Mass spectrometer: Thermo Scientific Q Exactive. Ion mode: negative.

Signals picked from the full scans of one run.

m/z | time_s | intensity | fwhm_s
136.863 | 62 | 3.2e5 | 4
116.934 | 62 | 1.9e5 | 4
96.969 | 63 | 9.0e5 | 2
116.928 | 63 | 8.1e5 | 3
136.891 | 63 | 6.7e5 | 3
135.895 | 63 | 2.3e5 | 4
195.906 | 64 | 1.8e5 | 5
99.926 | 64 | 3.3e5 | 3
236.953 | 64 | 2.8e5 | 3
123.902 | 65 | 2.1e5 | 3
194.906 | 67 | 7.6e5 | 3
116.928 | 67 | 5.1e5 | 3
136.891 | 67 | 4.6e5 | 2
99.926 | 67 | 2.5e5 | 2
123.902 | 67 | 2.0e5 | 2
195.905 | 67 | 1.2e5 | 3
191.019 | 67 | 3.5e5 | 3
96.969 | 68 | 7.8e5 | 3
134.865 | 68 | 6.6e5 | 2
187.861 | 68 | 2.9e5 | 2
134.865 | 71 | 7.5e5 | 2
124.984 | 71 | 6.6e5 | 7
194.905 | 71 | 5.7e5 | 2
116.928 | 71 | 4.3e5 | 2
136.891 | 71 | 3.0e5 | 2
99.926 | 71 | 2.6e5 | 2
183.037 | 71 | 2.6e5 | 8
136.863 | 71 | 2.3e5 | 2
85.004 | 71 | 2.1e5 | 2
304.086 | 71 | 1.2e5 | 5
195.905 | 71 | 1.2e5 | 2
134.894 | 72 | 9.6e5 | 2
96.969 | 72 | 9.3e5 | 2
132.868 | 72 | 7.7e5 | 2
191.019 | 72 | 2.4e5 | 2
135.894 | 72 | 1.1e5 | 2
96.969 | 74 | 7.6e5 | 1
134.894 | 74 | 7.3e5 | 2
194.905 | 74 | 4.3e5 | 2
136.863 | 74 | 3.1e5 | 2
136.891 | 74 | 2.5e5 | 2
208.934 | 74 | 1.9e5 | 7
191.019 | 74 | 1.5e5 | 1
123.902 | 74 | 1.3e5 | 1
105.989 | 74 | 1.1e5 | 2
356.171 | 76 | 2.7e5 | 49
136.863 | 77 | 3.6e5 | 3
123.902 | 77 | 1.3e5 | 2
124.984 | 80 | 6.3e5 | 7
339.927 | 80 | 2.3e5 | 24
96.969 | 81 | 5.8e5 | 2
209.949 | 81 | 2.1e5 | 2
357.938 | 82 | 1.2e5 | 22
85.004 | 83 | 2.6e5 | 6
208.934 | 84 | 1.2e5 | 2
123.902 | 85 | 1.2e5 | 2
235.953 | 88 | 4.4e5 | 47
278.000 | 88 | 1.6e5 | 48
103.015 | 90 | 2.9e5 | 4
85.004 | 90 | 2.1e5 | 10
208.934 | 108 | 3.1e5 | 16
172.958 | 108 | 2.1e5 | 18
196.994 | 108 | 1.6e5 | 21
210.931 | 108 | 1.2e5 | 16
154.947 | 110 | 1.1e5 | 18
273.629 | 115 | 1.3e5 | 8
273.127 | 117 | 5.5e5 | 8
98.949 | 117 | 4.0e5 | 15
307.129 | 117 | 1.1e5 | 8
100.946 | 118 | 1.3e5 | 15
489.277 | 118 | 4.4e5 | 15
259.111 | 118 | 3.2e5 | 7
321.043 | 118 | 1.9e5 | 12
500.101 | 118 | 1.5e5 | 9
666.059 | 118 | 1.5e5 | 13
498.930 | 118 | 1.3e5 | 11
295.129 | 118 | 3.1e5 | 7
308.137 | 119 | 5.1e5 | 7
302.137 | 119 | 1.3e5 | 6
305.049 | 119 | 4.6e5 | 11
280.117 | 119 | 2.0e5 | 7
217.976 | 120 | 5.3e5 | 14
288.122 | 120 | 3.6e5 | 7
287.114 | 120 | 1.5e5 | 7
308.001 | 120 | 1.3e5 | 53
307.111 | 120 | 1.3e5 | 12
289.130 | 121 | 4.3e5 | 6
465.304 | 121 | 3.9e5 | 9
295.111 | 121 | 2.9e5 | 7
309.174 | 121 | 1.2e5 | 9
281.124 | 121 | 5.6e5 | 5
315.127 | 121 | 2.5e5 | 7
303.127 | 121 | 2.2e5 | 8
215.997 | 122 | 1.6e5 | 16
201.022 | 122 | 1.5e5 | 13
316.636 | 122 | 1.5e5 | 8
288.623 | 122 | 1.2e5 | 7
281.059 | 122 | 3.2e5 | 6
481.298 | 122 | 2.3e5 | 8
301.129 | 122 | 2.7e5 | 11
309.127 | 122 | 2.4e5 | 9
172.991 | 123 | 7.9e5 | 16
239.997 | 123 | 4.8e5 | 17
250.145 | 123 | 4.2e5 | 10
486.285 | 123 | 2.0e5 | 10
267.109 | 123 | 1.5e5 | 5
316.134 | 123 | 3.9e5 | 9
310.135 | 123 | 1.2e5 | 9
296.119 | 124 | 4.4e5 | 8
249.149 | 124 | 1.4e5 | 9
308.119 | 125 | 3.1e5 | 8
483.169 | 125 | 4.8e5 | 10
297.127 | 126 | 2.7e5 | 19
547.282 | 126 | 1.3e5 | 9
300.637 | 126 | 8.3e5 | 5
485.282 | 126 | 6.1e5 | 10
315.136 | 126 | 4.4e5 | 9
283.110 | 126 | 1.7e5 | 7
323.124 | 126 | 1.2e5 | 6
841.501 | 127 | 3.2e5 | 6
839.486 | 127 | 3.4e5 | 6
324.132 | 127 | 1.6e5 | 9
497.294 | 127 | 1.3e5 | 8
321.174 | 127 | 2.5e5 | 6
293.630 | 128 | 9.4e5 | 5
291.614 | 128 | 6.2e5 | 5
285.614 | 128 | 4.5e5 | 5
297.243 | 128 | 1.2e5 | 6
317.212 | 128 | 1.1e5 | 6
223.134 | 128 | 2.7e5 | 7
105.920 | 128 | 2.2e5 | 17
280.612 | 129 | 2.8e5 | 6
268.997 | 129 | 1.9e5 | 10
278.606 | 129 | 6.3e5 | 8
298.072 | 130 | 1.3e5 | 9
432.221 | 130 | 7.1e5 | 5
239.013 | 130 | 4.7e5 | 9
373.180 | 130 | 4.2e5 | 5
257.176 | 130 | 2.2e5 | 5
269.212 | 130 | 1.7e5 | 5
183.175 | 130 | 1.1e5 | 5
280.622 | 131 | 9.6e5 | 6
217.017 | 131 | 1.5e5 | 10
282.020 | 131 | 1.1e5 | 6
451.273 | 132 | 1.2e5 | 6
303.109 | 132 | 1.9e5 | 7
307.627 | 132 | 1.5e5 | 7
497.167 | 132 | 3.6e5 | 5
209.118 | 132 | 1.4e5 | 6
203.002 | 133 | 1.3e5 | 9
241.072 | 133 | 1.9e5 | 5
513.288 | 133 | 1.8e5 | 17
239.129 | 134 | 2.3e5 | 6
365.139 | 134 | 1.2e5 | 9
450.301 | 135 | 1.5e5 | 6
430.332 | 137 | 5.2e5 | 5
137.024 | 137 | 1.9e5 | 7
428.317 | 137 | 1.8e5 | 5
181.087 | 138 | 1.5e5 | 8
358.242 | 138 | 1.2e5 | 5
271.228 | 138 | 2.1e5 | 5
515.304 | 139 | 7.0e5 | 12
94.980 | 139 | 5.4e5 | 41
402.301 | 139 | 4.8e5 | 6
426.301 | 139 | 3.6e5 | 5
416.317 | 139 | 2.3e5 | 6
593.228 | 139 | 2.2e5 | 8
308.635 | 139 | 1.7e5 | 7
232.024 | 139 | 1.7e5 | 5
440.316 | 139 | 1.3e5 | 6
396.348 | 139 | 9.1e5 | 5
430.184 | 139 | 1.7e5 | 7
417.320 | 139 | 1.2e5 | 4
339.216 | 139 | 2.5e5 | 5
394.332 | 139 | 2.3e5 | 5
169.087 | 139 | 2.1e5 | 6
277.145 | 139 | 1.5e5 | 8
168.066 | 139 | 1.4e5 | 5
283.243 | 140 | 8.8e5 | 3
363.326 | 140 | 7.5e5 | 5
770.505 | 140 | 4.8e5 | 6
516.307 | 140 | 2.9e5 | 6
423.220 | 140 | 2.7e5 | 4
171.012 | 140 | 1.5e5 | 5
301.627 | 140 | 1.5e5 | 9
255.212 | 140 | 1.4e5 | 4
312.133 | 140 | 1.3e5 | 4
300.087 | 140 | 1.3e5 | 6
364.212 | 140 | 1.2e5 | 6
360.200 | 140 | 3.9e5 | 5
382.332 | 140 | 2.7e5 | 5
351.326 | 140 | 2.0e5 | 5
354.301 | 140 | 1.4e5 | 4
250.027 | 140 | 1.3e5 | 3
367.358 | 140 | 1.2e5 | 3
349.144 | 140 | 1.1e5 | 14
250.019 | 140 | 5.3e5 | 7
392.317 | 140 | 3.6e5 | 5
325.217 | 140 | 3.2e5 | 7
273.098 | 140 | 2.1e5 | 6
339.327 | 140 | 1.9e5 | 5
489.276 | 140 | 1.7e5 | 5
359.296 | 140 | 1.5e5 | 4
195.139 | 140 | 1.3e5 | 3
660.507 | 140 | 1.3e5 | 3
594.221 | 140 | 1.1e5 | 3
357.279 | 141 | 7.0e5 | 5
368.316 | 141 | 4.7e5 | 5
269.139 | 141 | 5.5e5 | 5
333.279 | 141 | 5.4e5 | 5
325.311 | 141 | 1.7e5 | 4
355.166 | 141 | 1.5e5 | 5
294.601 | 141 | 4.4e5 | 9
337.168 | 141 | 1.7e5 | 4
425.235 | 141 | 1.2e5 | 3
255.992 | 141 | 1.2e5 | 2
337.310 | 142 | 8.6e5 | 6
657.487 | 142 | 5.6e5 | 4
363.209 | 142 | 5.5e5 | 6
263.013 | 142 | 4.0e5 | 8
659.503 | 142 | 3.3e5 | 4
399.220 | 142 | 3.3e5 | 5
263.130 | 142 | 2.1e5 | 4
468.120 | 142 | 1.9e5 | 4
270.008 | 142 | 1.1e5 | 5
473.282 | 142 | 9.4e5 | 7
605.456 | 142 | 9.0e5 | 3
592.224 | 142 | 7.9e5 | 9
635.503 | 142 | 3.8e5 | 3
96.960 | 142 | 3.5e5 | 6
314.216 | 142 | 3.0e5 | 3
273.185 | 142 | 2.6e5 | 4
345.244 | 142 | 2.4e5 | 6
289.217 | 142 | 2.4e5 | 4
225.113 | 142 | 2.4e5 | 7
277.028 | 142 | 1.7e5 | 7
257.228 | 142 | 1.6e5 | 2
378.301 | 142 | 1.6e5 | 4
390.229 | 142 | 1.3e5 | 3
287.202 | 142 | 1.2e5 | 1
236.105 | 142 | 1.2e5 | 6
276.138 | 142 | 1.1e5 | 3
315.232 | 142 | 7.8e5 | 6
613.519 | 142 | 6.4e5 | 4
629.457 | 142 | 3.7e5 | 4
296.606 | 142 | 3.1e5 | 4
335.151 | 142 | 2.9e5 | 7
339.209 | 142 | 2.7e5 | 5
485.282 | 142 | 2.6e5 | 5
457.153 | 142 | 2.5e5 | 4
441.267 | 142 | 1.9e5 | 2
615.534 | 142 | 1.7e5 | 2
529.283 | 142 | 1.6e5 | 9
473.164 | 142 | 1.5e5 | 8
459.344 | 142 | 1.4e5 | 7
404.150 | 143 | 3.2e5 | 11
591.535 | 143 | 2.6e5 | 3
335.295 | 143 | 2.4e5 | 6
569.541 | 143 | 2.2e5 | 4
93.034 | 143 | 1.9e5 | 9
215.015 | 143 | 1.8e5 | 6
593.550 | 143 | 1.7e5 | 2
509.257 | 143 | 1.4e5 | 3
319.227 | 143 | 1.4e5 | 4
344.243 | 143 | 1.4e5 | 4
320.169 | 143 | 9.6e5 | 6
246.007 | 143 | 3.9e5 | 18
606.459 | 143 | 3.4e5 | 4
296.267 | 143 | 3.0e5 | 6
288.611 | 143 | 2.2e5 | 6
199.097 | 143 | 2.0e5 | 4
73.249 | 143 | 1.7e5 | 3
196.994 | 143 | 1.6e5 | 5
324.200 | 143 | 1.4e5 | 3
379.252 | 143 | 7.5e5 | 5
315.137 | 143 | 3.0e5 | 6
284.119 | 143 | 2.4e5 | 2
138.056 | 143 | 1.7e5 | 4
279.080 | 144 | 8.4e5 | 2
480.278 | 144 | 6.2e5 | 5
589.518 | 144 | 4.6e5 | 4
182.045 | 144 | 4.3e5 | 8
288.609 | 144 | 2.4e5 | 5
365.224 | 144 | 1.9e5 | 2
150.056 | 144 | 1.7e5 | 3
332.258 | 144 | 1.1e5 | 3
327.959 | 144 | 6.5e5 | 4
233.012 | 144 | 3.7e5 | 4
249.185 | 144 | 2.9e5 | 5
286.184 | 144 | 2.8e5 | 6
80.965 | 144 | 2.8e5 | 4
474.285 | 144 | 2.8e5 | 7
124.991 | 144 | 2.1e5 | 5
171.012 | 144 | 1.8e5 | 3
421.299 | 144 | 1.7e5 | 2
610.491 | 144 | 5.1e5 | 4
293.248 | 144 | 4.8e5 | 6
581.457 | 144 | 4.4e5 | 4
82.954 | 144 | 3.7e5 | 5
254.623 | 144 | 6.8e5 | 5
375.221 | 144 | 6.6e5 | 5
235.170 | 144 | 6.5e5 | 5
339.253 | 144 | 4.3e5 | 5
341.269 | 144 | 4.3e5 | 5
243.991 | 144 | 3.6e5 | 5
626.270 | 144 | 3.0e5 | 3
317.249 | 144 | 2.7e5 | 8
247.170 | 144 | 1.9e5 | 2
130.944 | 144 | 1.8e5 | 1
275.045 | 145 | 4.6e5 | 6
326.121 | 145 | 4.5e5 | 4
377.236 | 145 | 3.7e5 | 5
390.161 | 145 | 2.8e5 | 8
553.519 | 145 | 2.2e5 | 3
316.237 | 145 | 1.6e5 | 2
163.040 | 145 | 5.0e5 | 4
451.150 | 145 | 3.9e5 | 9
511.272 | 145 | 3.4e5 | 5
525.487 | 145 | 2.8e5 | 2
122.975 | 145 | 2.7e5 | 3
533.456 | 145 | 2.4e5 | 4
417.267 | 145 | 1.3e5 | 5
348.177 | 145 | 9.0e5 | 7
233.155 | 145 | 6.1e5 | 4
444.163 | 145 | 4.9e5 | 6
557.456 | 145 | 3.9e5 | 5
289.617 | 145 | 3.3e5 | 2
381.058 | 145 | 2.9e5 | 5
509.456 | 145 | 2.8e5 | 4
265.217 | 145 | 2.6e5 | 5
149.024 | 145 | 2.6e5 | 2
485.326 | 145 | 2.3e5 | 3
166.062 | 145 | 2.2e5 | 2
375.256 | 145 | 1.2e5 | 3
191.107 | 145 | 1.2e5 | 5
281.395 | 146 | 7.6e5 | 2
303.398 | 146 | 6.7e5 | 2
366.210 | 146 | 3.6e5 | 4
309.170 | 146 | 3.0e5 | 5
239.107 | 146 | 2.5e5 | 4
487.342 | 146 | 2.4e5 | 4
275.201 | 146 | 5.9e5 | 5
100.004 | 146 | 3.0e5 | 76
268.237 | 146 | 2.8e5 | 4
249.150 | 146 | 2.0e5 | 2
201.149 | 146 | 1.6e5 | 2
272.168 | 146 | 2.9e5 | 5
399.089 | 146 | 2.7e5 | 4
446.326 | 146 | 2.2e5 | 5
154.014 | 147 | 2.7e5 | 7
156.066 | 147 | 1.4e5 | 2
578.244 | 147 | 2.4e5 | 3
452.154 | 147 | 1.6e5 | 3
341.169 | 147 | 9.5e5 | 7
357.149 | 147 | 7.6e5 | 6
251.201 | 147 | 5.5e5 | 5
295.133 | 147 | 2.9e5 | 3
294.619 | 147 | 2.5e5 | 7
253.087 | 147 | 2.4e5 | 4
225.186 | 147 | 2.3e5 | 5
82.954 | 147 | 1.9e5 | 9
271.228 | 147 | 1.8e5 | 4
457.331 | 147 | 1.8e5 | 2
300.087 | 147 | 1.8e5 | 5
273.206 | 147 | 1.7e5 | 2
384.311 | 147 | 1.6e5 | 2
343.227 | 148 | 7.2e5 | 6
236.105 | 148 | 5.9e5 | 4
483.441 | 148 | 2.6e5 | 4
171.102 | 148 | 2.4e5 | 6
393.267 | 148 | 1.8e5 | 4
345.243 | 148 | 1.7e5 | 5
239.201 | 148 | 1.6e5 | 6
325.238 | 148 | 1.5e5 | 3
287.105 | 148 | 1.5e5 | 3
185.118 | 148 | 1.4e5 | 1
326.187 | 148 | 1.4e5 | 3
442.296 | 148 | 1.3e5 | 2
223.170 | 148 | 7.3e5 | 5
195.139 | 148 | 6.9e5 | 5
280.387 | 148 | 2.1e5 | 3
305.023 | 148 | 1.1e5 | 6
258.153 | 148 | 8.1e5 | 5
356.171 | 148 | 4.7e5 | 6
220.146 | 148 | 2.5e5 | 2
545.314 | 148 | 2.5e5 | 6
367.166 | 148 | 1.5e5 | 3
214.189 | 148 | 1.5e5 | 5
356.154 | 148 | 1.2e5 | 6
681.259 | 148 | 1.2e5 | 3
323.189 | 148 | 1.2e5 | 2
510.129 | 148 | 1.2e5 | 4
209.118 | 148 | 1.1e5 | 11
221.154 | 148 | 5.7e5 | 5
341.671 | 148 | 4.7e5 | 7
291.124 | 148 | 4.2e5 | 5
279.079 | 148 | 3.7e5 | 2
319.227 | 148 | 3.5e5 | 12
283.107 | 148 | 3.1e5 | 2
187.134 | 148 | 1.5e5 | 6
